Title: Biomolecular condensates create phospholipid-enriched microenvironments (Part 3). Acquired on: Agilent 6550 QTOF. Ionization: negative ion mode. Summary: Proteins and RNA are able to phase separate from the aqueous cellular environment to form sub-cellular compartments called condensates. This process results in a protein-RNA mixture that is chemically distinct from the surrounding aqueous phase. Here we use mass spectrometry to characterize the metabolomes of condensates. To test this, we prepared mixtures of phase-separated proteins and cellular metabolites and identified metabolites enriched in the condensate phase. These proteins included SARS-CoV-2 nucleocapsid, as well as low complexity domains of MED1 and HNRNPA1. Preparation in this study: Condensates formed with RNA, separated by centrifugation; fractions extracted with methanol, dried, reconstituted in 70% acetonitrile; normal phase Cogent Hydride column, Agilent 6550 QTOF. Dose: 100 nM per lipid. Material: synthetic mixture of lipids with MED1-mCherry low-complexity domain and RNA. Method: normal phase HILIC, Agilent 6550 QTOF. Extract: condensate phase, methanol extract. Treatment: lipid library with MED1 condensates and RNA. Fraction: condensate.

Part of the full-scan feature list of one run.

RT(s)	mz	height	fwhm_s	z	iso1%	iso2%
597	233.078	1.1e5	10	-	-	-
597	157.098	9.1e4	10	-	-	-
597	201.088	6.3e4	10	-	-	-
597	385.055	5.2e4	11	-	-	-
598	176.943	1.0e5	11	-	-	-
599	327.081	4.2e4	13	-	-	-
601	319.115	1.0e5	17	1	14	-
601	292.892	9.0e4	13	-	-	-
601	310.902	5.8e4	14	-	-	-
604	194.906	7.1e4	19	-	-	-
606	313.065	6.9e4	14	-	-	-
608	351.050	1.6e5	14	1	18	-
608	369.060	1.1e5	15	-	-	-
608	333.039	4.9e4	27	-	-	-
609	389.050	2.2e5	12	1	14	19
609	391.009	1.7e5	12	1	23	-
609	123.044	4.9e4	28	-	-	-
613	238.892	9.8e4	23	-	-	-
616	605.147	4.8e5	10	1	35	20
616	313.054	2.7e5	8	1	25	21
616	919.209	5.1e4	9	-	-	-
623	171.069	5.8e4	8	-	-	-
623	115.921	5.1e4	6	-	-	-
623	172.958	5.0e4	8	-	-	-
623	307.079	4.4e4	7	-	-	-
631	329.030	1.6e5	12	-	-	-
632	621.121	2.5e5	13	1	21	-
632	951.158	7.0e4	8	-	-	-
633	913.213	4.1e5	12	1	34	10
633	164.012	8.7e4	13	-	-	-
637	589.182	4.1e4	4	-	-	-
644	605.156	2.5e5	9	1	23	-
646	291.086	2.5e7	433	1	29	5
648	292.156	4.5e5	47	-	-	-
648	247.094	1.9e5	32	-	-	-
649	145.039	5.6e5	9	-	-	-
649	123.044	1.2e5	9	-	-	-
650	145.540	7.4e4	8	-	-	-
653	318.858	5.3e4	6	-	-	-
656	233.078	4.3e5	5	1	9	-
656	215.068	4.3e5	6	-	-	-
656	329.030	1.5e5	6	-	-	-
659	313.065	5.2e4	128	-	-	-
660	123.969	1.1e5	25	-	-	-
661	122.970	2.2e6	25	-	-	-
661	124.966	7.5e4	25	-	-	-
661	176.949	6.0e4	63	-	-	-
661	262.910	4.7e4	17	-	-	-
662	320.881	7.3e4	17	-	-	-
662	322.877	4.0e4	16	-	-	-
663	240.908	7.4e4	24	-	-	-
665	180.941	2.0e5	26	-	-	-
665	98.972	1.5e5	38	-	-	-
667	283.264	4.6e4	351	-	-	-
669	100.968	6.9e4	30	-	-	-
669	178.945	6.4e4	40	-	-	-
671	286.911	4.8e4	28	-	-	-
671	238.912	4.6e4	31	-	-	-
673	284.915	1.1e5	31	-	-	-
674	255.233	5.2e4	514	-	-	-
678	291.153	1.1e6	21	-	-	-
682	605.156	2.0e5	143	-	-	-
684	144.975	4.0e4	56	-	-	-
693	248.973	1.9e5	370	-	-	-
696	204.942	5.5e4	53	-	-	-
696	606.158	4.9e4	148	-	-	-
701	415.063	4.3e4	71	-	-	-
701	289.284	4.0e4	7	-	-	-
702	201.950	4.7e4	101	-	-	-
703	389.050	5.7e4	65	-	-	-
705	202.946	2.3e5	94	-	-	-
712	216.962	4.9e4	94	-	-	-
724	175.073	2.4e5	11	-	-	-
725	157.062	8.0e4	11	-	-	-
726	289.275	4.4e4	14	-	-	-
733	289.279	4.5e4	8	-	-	-
737	289.273	4.5e4	7	-	-	-
740	391.009	1.1e5	221	-	-	-
754	289.275	4.7e4	12	-	-	-
768	351.050	1.6e5	301	-	-	-
769	289.282	4.7e4	7	-	-	-
773	369.061	1.3e5	312	-	-	-
800	333.039	4.1e4	268	-	-	-
832	473.034	5.5e4	271	-	-	-
871	389.050	7.2e4	264	-	-	-
871	289.280	5.3e4	11	-	-	-
878	292.156	2.2e5	153	-	-	-
878	289.273	5.4e4	10	-	-	-
970	289.283	5.3e4	6	-	-	-
972	194.906	5.0e4	261	-	-	-
975	315.042	2.6e5	271	-	-	-
988	605.155	4.5e4	43	-	-	-
1003	380.906	4.7e4	143	-	-	-
1008	350.914	4.4e4	159	-	-	-
1011	336.899	5.7e4	177	-	-	-
1014	258.921	4.1e4	163	-	-	-
1018	262.069	5.2e4	339	-	-	-
1028	305.100	5.7e6	175	1	11	2
1029	290.100	1.5e5	44	-	-	-
1039	343.996	5.1e6	21	1	12	2
